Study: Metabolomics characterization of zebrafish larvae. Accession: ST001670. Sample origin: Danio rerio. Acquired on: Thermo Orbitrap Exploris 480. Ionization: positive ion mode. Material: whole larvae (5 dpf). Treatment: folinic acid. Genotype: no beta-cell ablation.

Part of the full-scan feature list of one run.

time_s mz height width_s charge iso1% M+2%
510 276.167 2.7e5 7 1 11 -
511 177.135 2.4e5 15 - - -
511 142.948 9.5e4 43 - - -
511 114.066 5.6e5 11 - - -
511 81.045 3.8e5 5 - - -
514 242.208 3.1e5 10 - - -
515 246.156 2.1e5 7 1 11 -
516 87.092 1.7e5 16 - - -
516 244.208 1.1e5 10 - - -
516 164.128 4.1e5 9 1 8 -
516 114.091 9.0e4 80 - - -
518 248.161 1.4e5 6 1 12 -
518 262.151 1.2e5 6 - - -
519 74.060 2.1e5 15 - - -
519 104.071 1.2e5 15 - - -
519 232.140 1.2e5 7 - - -
521 114.066 6.2e5 16 - - -
522 289.162 9.1e4 7 - - -
522 218.150 7.2e4 7 - - -
523 137.125 2.6e5 10 - - -
523 138.135 2.2e5 9 - - -
523 120.105 8.0e4 9 - - -
525 161.114 2.1e5 9 - - -
525 77.091 1.3e5 16 - - -
525 244.166 9.5e4 19 1 15 -
525 246.206 8.8e4 45 - - -
525 234.145 7.2e4 7 - - -
526 81.045 3.4e5 8 - - -
526 139.125 8.0e4 11 - - -
528 139.137 1.0e5 12 - - -
530 117.102 4.7e5 11 1 6 -
530 100.076 2.2e5 11 - - -
530 104.992 1.9e5 47 - - -
530 130.097 1.4e5 45 - - -
530 111.092 7.7e4 54 - - -
532 100.063 1.9e5 29 - - -
532 99.075 1.1e5 21 - - -
532 194.118 9.8e4 46 - - -
533 160.108 1.0e5 9 - - -
534 101.071 2.5e5 42 - - -
534 87.092 2.4e5 24 - - -
534 75.055 7.2e4 31 - - -
535 103.087 2.9e5 19 1 4 -
535 119.082 1.2e5 19 - - -
535 128.118 1.1e5 40 - - -
535 118.086 5.7e5 31 1 5 -
535 81.045 3.2e5 10 - - -
535 106.086 1.2e5 9 - - -
536 156.080 9.2e4 5 - - -
538 114.066 6.0e5 26 - - -
539 200.197 2.6e5 36 - - -
540 246.156 2.2e5 4 1 8 -
540 218.150 1.2e5 6 - - -
541 158.922 9.5e4 6 - - -
541 144.927 7.5e4 4 - - -
541 196.878 1.5e5 5 - - -
541 78.956 1.2e5 6 - - -
542 160.901 7.1e5 5 - - -
542 156.042 6.6e5 4 1 5 6
542 202.969 1.1e5 5 - - -
542 162.900 8.6e4 6 - - -
543 120.966 2.7e5 7 - - -
543 300.946 1.4e5 4 - - -
543 250.808 1.0e5 16 - - -
544 194.033 1.9e5 7 - - -
544 330.819 1.3e5 3 - - -
544 176.894 1.2e5 23 - - -
544 454.833 8.9e4 3 - - -
544 280.950 8.1e4 6 - - -
544 348.785 8.0e4 6 - - -
544 398.923 7.4e4 5 - - -
545 96.928 5.9e5 9 - - -
546 96.925 1.6e5 19 - - -
546 112.896 8.3e4 6 - - -
546 178.879 7.2e4 6 - - -
546 196.119 1.9e5 5 - - -
547 74.060 2.2e5 6 - - -
547 83.223 1.7e5 8 - - -
548 276.868 4.8e5 17 - - -
548 794.749 4.8e5 7 - - -
548 652.745 3.4e5 12 - - -
548 498.859 2.7e5 14 - - -
548 688.774 2.6e5 3 - - -
548 786.756 1.6e5 9 - - -
548 500.856 1.5e5 8 - - -
548 291.887 1.5e5 13 - - -
548 584.780 1.3e5 7 - - -
548 508.781 1.2e5 11 - - -
548 684.789 1.2e5 9 - - -
548 458.789 1.1e5 12 - - -
548 767.782 1.0e5 5 - - -
548 218.950 8.5e4 5 - - -
548 173.057 7.2e4 5 - - -
548 402.840 5.8e5 9 - - -
548 334.873 5.1e5 16 - - -
548 518.830 5.1e5 8 - - -
548 486.838 4.9e5 12 - - -
548 140.936 4.6e5 13 - - -
548 600.793 4.4e5 8 1 16 26
548 278.943 4.3e5 17 - - -
